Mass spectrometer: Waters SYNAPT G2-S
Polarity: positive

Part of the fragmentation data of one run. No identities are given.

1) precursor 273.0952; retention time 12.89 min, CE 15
248.1130: I = 100, 189.1116: I = 82, 163.0907: I = 61, 196.1158: I = 54, 180.0807: I = 46, 158.0835: I = 40, 181.0911: I = 40, 206.1205: I = 40, 230.1196: I = 40, 217.1351: I = 37

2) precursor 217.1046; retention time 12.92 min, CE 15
217.1024: I = 100, 131.0775: I = 39, 175.1209: I = 39, 150.0986: I = 28, 119.0756: I = 27, 159.0852: I = 27, 159.0948: I = 25, 162.1029: I = 22, 187.1077: I = 21, 161.0698: I = 20

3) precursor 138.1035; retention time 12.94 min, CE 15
138.1089: I = 100, 137.1069: I = 76, 137.1156: I = 71, 137.3700: I = 67

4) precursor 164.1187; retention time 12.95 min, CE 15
124.0861: I = 100, 141.0717: I = 87, 121.0770: I = 70, 149.0960: I = 70, 108.0705: I = 51, 148.0892: I = 45, 122.0842: I = 40, 126.1120: I = 40, 132.0705: I = 38, 135.0901: I = 38

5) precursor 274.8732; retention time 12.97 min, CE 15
201.0456: I = 100, 128.0566: I = 35, 198.0050: I = 35, 241.9887: I = 34, 233.2161: I = 30, 263.1242: I = 26, 171.0369: I = 26, 183.1017: I = 25, 259.3263: I = 23, 220.0604: I = 23

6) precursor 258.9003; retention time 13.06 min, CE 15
161.0978: I = 100, 248.1101: I = 100, 165.1387: I = 94, 161.1081: I = 93, 150.1030: I = 82, 132.1014: I = 71, 184.1106: I = 71, 219.1277: I = 71, 183.0924: I = 69, 165.1303: I = 65

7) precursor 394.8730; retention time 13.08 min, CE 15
248.8480: I = 100, 267.1754: I = 90, 122.9242: I = 77, 221.7854: I = 73, 106.9494: I = 63, 192.9097: I = 60, 280.9394: I = 60, 214.1331: I = 53, 390.6647: I = 53, 162.1756: I = 50

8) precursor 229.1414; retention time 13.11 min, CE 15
189.1092: I = 100, 173.1080: I = 81, 201.1346: I = 66, 147.0807: I = 60, 162.0930: I = 55, 172.0857: I = 48, 142.0689: I = 48, 158.0987: I = 46, 149.0673: I = 45, 174.1286: I = 43

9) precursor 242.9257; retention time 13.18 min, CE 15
124.0886: I = 100, 186.8594: I = 19, 145.0796: I = 17, 214.9561: I = 16, 202.1075: I = 15, 177.0975: I = 14, 128.0668: I = 13, 181.2086: I = 12, 143.0737: I = 12, 240.7586: I = 11

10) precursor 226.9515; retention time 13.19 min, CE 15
107.0606: I = 100, 185.1225: I = 71, 116.0472: I = 66, 223.9909: I = 54, 102.1190: I = 49, 117.8612: I = 49, 213.1131: I = 49, 171.0945: I = 46, 171.1017: I = 46, 198.0937: I = 42

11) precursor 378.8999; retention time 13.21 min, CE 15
265.7555: I = 100, 180.9762: I = 83, 213.1194: I = 71, 157.1818: I = 63, 242.9104: I = 59, 174.9379: I = 56, 321.1786: I = 56, 342.8862: I = 56, 153.9583: I = 46, 316.9023: I = 41

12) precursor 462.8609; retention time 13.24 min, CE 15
422.8766: I = 100, 147.8598: I = 86, 122.9251: I = 85, 114.9011: I = 81, 124.9223: I = 76, 307.3773: I = 74, 283.3168: I = 73, 302.2890: I = 65, 443.9134: I = 64, 411.2562: I = 61

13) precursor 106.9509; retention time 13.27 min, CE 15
106.0630: I = 100

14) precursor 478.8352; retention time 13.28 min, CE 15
122.9247: I = 100, 371.1613: I = 44, 226.9575: I = 33, 379.2248: I = 29, 367.8557: I = 19, 293.1028: I = 16, 234.8076: I = 14, 343.0788: I = 14, 371.1733: I = 14, 222.1465: I = 13

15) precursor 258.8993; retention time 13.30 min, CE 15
145.8422: I = 100, 101.0131: I = 82, 188.1052: I = 61, 191.1077: I = 61, 160.9108: I = 53, 162.0660: I = 49, 222.1217: I = 47, 189.9512: I = 46, 219.9828: I = 45, 100.0207: I = 43

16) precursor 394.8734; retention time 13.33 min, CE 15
122.9240: I = 100, 311.1458: I = 97, 240.1473: I = 51, 292.1191: I = 49, 257.0911: I = 42, 259.2473: I = 38, 218.9620: I = 35, 270.1698: I = 32, 320.2208: I = 32, 174.9382: I = 27

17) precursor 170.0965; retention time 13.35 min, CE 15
170.0998: I = 100, 128.1473: I = 29, 157.0898: I = 27, 170.0934: I = 25, 118.0671: I = 21, 142.0676: I = 19, 153.0696: I = 18, 100.1138: I = 16, 132.0672: I = 15, 168.0852: I = 15

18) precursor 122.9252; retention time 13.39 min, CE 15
107.0626: I = 100

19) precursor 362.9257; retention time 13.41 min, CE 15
293.8297: I = 100, 195.8928: I = 85, 116.9303: I = 70, 170.9664: I = 66, 183.9640: I = 62, 203.8165: I = 62, 167.9956: I = 60, 212.8515: I = 55, 240.8509: I = 55, 266.8424: I = 55

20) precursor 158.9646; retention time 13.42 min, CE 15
117.9592: I = 100, 119.9563: I = 84, 119.9632: I = 50

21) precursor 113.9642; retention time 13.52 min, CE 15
100.3249: I = 100, 106.7643: I = 45

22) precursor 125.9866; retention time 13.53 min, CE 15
107.3130: I = 100, 108.0257: I = 81, 102.4250: I = 44

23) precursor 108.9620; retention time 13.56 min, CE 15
103.3061: I = 100

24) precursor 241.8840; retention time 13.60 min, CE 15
203.0882: I = 100, 219.1731: I = 72, 140.8697: I = 56, 140.9017: I = 50, 189.2332: I = 49, 164.0186: I = 42, 218.8657: I = 42, 170.8728: I = 35, 124.9585: I = 33, 129.0496: I = 33

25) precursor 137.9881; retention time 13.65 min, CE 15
118.0143: I = 100, 115.9131: I = 93, 122.9342: I = 76, 135.0621: I = 63, 107.9518: I = 50, 129.0841: I = 50

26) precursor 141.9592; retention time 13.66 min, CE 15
140.0150: I = 100, 101.6743: I = 59

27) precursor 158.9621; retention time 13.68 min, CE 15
140.0394: I = 100, 116.9267: I = 89, 117.9616: I = 84, 132.0576: I = 70

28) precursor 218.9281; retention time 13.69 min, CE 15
159.9590: I = 100, 134.9216: I = 82, 112.9449: I = 66, 133.9153: I = 66, 136.9342: I = 61, 118.9207: I = 55, 174.0969: I = 53, 178.0376: I = 40, 209.8745: I = 39, 183.0403: I = 37

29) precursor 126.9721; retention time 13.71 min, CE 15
119.0910: I = 100, 123.1548: I = 85, 120.9152: I = 81, 122.9644: I = 54

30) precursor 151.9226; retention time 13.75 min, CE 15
118.8781: I = 100, 113.9648: I = 40, 111.9674: I = 7, 112.9671: I = 5, 135.0763: I = 4, 118.9230: I = 3

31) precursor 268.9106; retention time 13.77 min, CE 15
211.9885: I = 100, 149.9104: I = 35, 192.9141: I = 20, 235.8270: I = 18, 132.9041: I = 18, 156.8891: I = 18, 107.0550: I = 16, 150.9148: I = 15, 219.2293: I = 14, 223.8236: I = 13

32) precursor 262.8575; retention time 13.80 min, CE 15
151.9230: I = 100, 133.9119: I = 99, 132.9033: I = 35, 150.9143: I = 27, 134.9194: I = 20, 168.9237: I = 14, 205.8444: I = 12, 176.8954: I = 11, 206.8264: I = 11, 138.8880: I = 11

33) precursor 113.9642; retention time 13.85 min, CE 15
102.8823: I = 100, 103.8541: I = 50

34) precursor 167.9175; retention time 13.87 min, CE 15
111.4624: I = 100, 152.0628: I = 97, 128.0633: I = 84, 113.9625: I = 52

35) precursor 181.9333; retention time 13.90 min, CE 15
120.9724: I = 100, 110.9001: I = 5, 124.0907: I = 4, 138.9114: I = 4, 113.9637: I = 4, 121.0177: I = 3, 114.0173: I = 3, 101.9379: I = 3, 118.9855: I = 3, 159.9291: I = 3

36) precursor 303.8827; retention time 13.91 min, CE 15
172.8625: I = 100, 128.8729: I = 84, 144.8673: I = 63, 209.8748: I = 45, 207.8806: I = 25, 248.9063: I = 21, 236.7856: I = 18, 190.8739: I = 17, 200.8797: I = 16, 207.8757: I = 15

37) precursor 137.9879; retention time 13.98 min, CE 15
112.0951: I = 100, 131.8904: I = 95, 132.9285: I = 95, 106.0875: I = 85, 121.1255: I = 75

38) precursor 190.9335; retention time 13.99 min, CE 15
132.9025: I = 100, 167.0540: I = 100, 170.1239: I = 61, 102.9495: I = 50, 112.9580: I = 50, 136.0269: I = 46, 104.9542: I = 45, 122.9717: I = 36, 138.0686: I = 36, 104.9596: I = 34

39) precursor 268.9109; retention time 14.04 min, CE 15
148.9233: I = 100, 149.9059: I = 75, 115.9337: I = 58, 168.9241: I = 47, 209.9349: I = 45, 119.9630: I = 40, 164.8440: I = 40, 227.7824: I = 39, 248.8980: I = 36, 132.9005: I = 34

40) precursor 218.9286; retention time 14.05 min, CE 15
118.9217: I = 100, 132.9050: I = 66, 136.9323: I = 49, 210.8717: I = 45, 216.0798: I = 45, 109.0112: I = 42, 150.0380: I = 40, 151.9200: I = 36, 120.9552: I = 29, 134.1083: I = 28

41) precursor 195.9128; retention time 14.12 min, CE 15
131.9180: I = 100, 136.9330: I = 99, 141.1093: I = 74, 116.9271: I = 67, 167.9197: I = 50, 113.9638: I = 48, 177.8960: I = 37, 123.9224: I = 37, 115.9661: I = 33, 135.8960: I = 30

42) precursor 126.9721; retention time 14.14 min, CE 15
107.7061: I = 100

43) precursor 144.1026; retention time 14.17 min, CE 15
103.3618: I = 100, 140.4430: I = 87, 144.1047: I = 67, 122.1044: I = 61, 141.7070: I = 52, 106.4607: I = 41, 121.6687: I = 37, 110.9072: I = 36, 131.3200: I = 35, 106.7690: I = 30

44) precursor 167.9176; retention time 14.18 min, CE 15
155.6968: I = 100, 147.8986: I = 56, 152.3283: I = 56, 149.9063: I = 41, 139.1265: I = 30

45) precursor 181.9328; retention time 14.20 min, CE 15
118.9375: I = 100, 161.1099: I = 96, 102.4595: I = 81, 120.9553: I = 76

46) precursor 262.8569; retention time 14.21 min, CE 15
151.9227: I = 100, 133.9117: I = 88, 133.9152: I = 61, 132.9062: I = 31, 149.9070: I = 18, 215.8226: I = 14, 131.9179: I = 13, 192.8674: I = 11, 171.9258: I = 11, 140.9117: I = 10

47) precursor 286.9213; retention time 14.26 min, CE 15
209.8749: I = 100, 229.8721: I = 47, 210.8770: I = 40, 227.8840: I = 34, 170.8716: I = 32, 215.8821: I = 29, 228.8914: I = 23, 186.7943: I = 22, 158.9139: I = 20, 172.8609: I = 19

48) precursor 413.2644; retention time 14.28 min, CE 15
248.8271: I = 100, 209.8113: I = 83, 339.8289: I = 74, 249.8340: I = 64, 413.2694: I = 47, 332.2722: I = 46, 275.7581: I = 45, 311.8395: I = 44, 330.8553: I = 41, 328.8112: I = 36

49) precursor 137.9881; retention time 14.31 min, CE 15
132.3908: I = 100, 101.3584: I = 72, 101.9887: I = 65, 113.0774: I = 57, 116.3295: I = 43, 117.6259: I = 43, 124.3779: I = 43, 107.6942: I = 41, 110.1865: I = 37, 108.3920: I = 37

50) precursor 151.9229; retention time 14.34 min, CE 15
111.9660: I = 100, 113.9638: I = 89, 138.3480: I = 51, 108.9638: I = 31

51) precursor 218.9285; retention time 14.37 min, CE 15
136.9325: I = 100, 161.0428: I = 93, 146.0947: I = 80, 110.0107: I = 74, 118.9207: I = 64, 163.9049: I = 50, 132.9049: I = 41, 150.9132: I = 39, 101.1381: I = 37, 168.8665: I = 35

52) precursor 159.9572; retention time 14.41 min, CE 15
117.9361: I = 100

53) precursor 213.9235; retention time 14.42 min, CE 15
178.8927: I = 100, 204.8365: I = 65, 195.9592: I = 52, 118.9227: I = 48, 138.1627: I = 48, 149.9032: I = 35, 155.0756: I = 29

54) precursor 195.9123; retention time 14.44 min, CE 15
126.1218: I = 100, 120.9176: I = 47, 111.0108: I = 42, 140.9564: I = 40, 125.1443: I = 37, 177.0988: I = 36, 109.9162: I = 27, 165.2168: I = 24, 136.9707: I = 24, 160.1609: I = 20

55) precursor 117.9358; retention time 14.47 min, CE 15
110.2713: I = 100

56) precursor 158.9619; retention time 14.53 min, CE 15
128.0633: I = 100

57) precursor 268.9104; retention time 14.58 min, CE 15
149.9073: I = 100, 194.2134: I = 93, 169.9292: I = 82, 111.0244: I = 75, 182.0294: I = 72, 210.8794: I = 69, 212.2016: I = 68, 263.9727: I = 65, 180.9206: I = 57, 210.8871: I = 53

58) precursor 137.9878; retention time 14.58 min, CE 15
120.6981: I = 100, 126.9982: I = 58

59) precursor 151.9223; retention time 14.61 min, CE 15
113.9637: I = 100

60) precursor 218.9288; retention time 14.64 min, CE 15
118.9233: I = 100, 201.0198: I = 95, 136.9334: I = 60, 195.0801: I = 49, 199.9113: I = 44, 150.9132: I = 38, 150.9188: I = 37, 176.8402: I = 36, 116.9275: I = 32, 142.0662: I = 32

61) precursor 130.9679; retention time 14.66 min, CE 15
114.9653: I = 100

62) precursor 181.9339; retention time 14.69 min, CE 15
163.1173: I = 100, 153.1127: I = 79, 156.8019: I = 49, 173.9195: I = 41, 113.9589: I = 40

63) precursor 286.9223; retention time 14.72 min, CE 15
209.8718: I = 100, 209.8770: I = 83, 227.8838: I = 59, 210.8798: I = 41, 254.8745: I = 27, 150.9158: I = 24, 147.1161: I = 21, 268.3182: I = 18, 142.9033: I = 17, 200.9172: I = 16

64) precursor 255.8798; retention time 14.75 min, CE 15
132.9070: I = 100, 132.9017: I = 67, 151.9235: I = 64, 140.9156: I = 57, 168.9208: I = 49, 209.9437: I = 46, 149.9043: I = 44, 209.8112: I = 42, 150.9378: I = 40, 167.9196: I = 40

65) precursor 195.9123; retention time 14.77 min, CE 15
188.2108: I = 100, 136.9298: I = 68, 138.9650: I = 60, 124.0297: I = 57, 108.9192: I = 53, 139.9622: I = 48, 169.1018: I = 45, 129.0588: I = 38, 165.1128: I = 37, 109.8640: I = 33

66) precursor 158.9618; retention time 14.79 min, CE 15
116.9791: I = 100, 117.9621: I = 90, 133.0610: I = 61, 156.0415: I = 58

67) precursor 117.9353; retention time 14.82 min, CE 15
109.8094: I = 100, 113.5176: I = 80, 113.9728: I = 80, 103.2243: I = 63, 107.0131: I = 63, 108.8132: I = 50

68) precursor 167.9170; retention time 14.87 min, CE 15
124.0520: I = 100, 110.9645: I = 88, 112.9580: I = 84, 126.7081: I = 60

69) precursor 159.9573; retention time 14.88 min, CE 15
116.9791: I = 100, 131.0860: I = 54, 113.9618: I = 49, 113.9657: I = 44

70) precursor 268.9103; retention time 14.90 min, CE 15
166.9349: I = 100, 192.1736: I = 92, 164.9282: I = 73, 168.8627: I = 70, 112.8993: I = 67, 220.9367: I = 67, 198.9327: I = 62, 146.9742: I = 58, 133.1327: I = 53, 202.1611: I = 51

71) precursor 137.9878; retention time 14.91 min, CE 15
101.5543: I = 100

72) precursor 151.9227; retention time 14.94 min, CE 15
149.0801: I = 100

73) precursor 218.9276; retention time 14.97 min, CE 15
197.7726: I = 100, 118.9187: I = 86, 136.9329: I = 79, 120.9546: I = 66, 160.8627: I = 55, 178.0749: I = 52, 101.0275: I = 48, 206.8255: I = 48
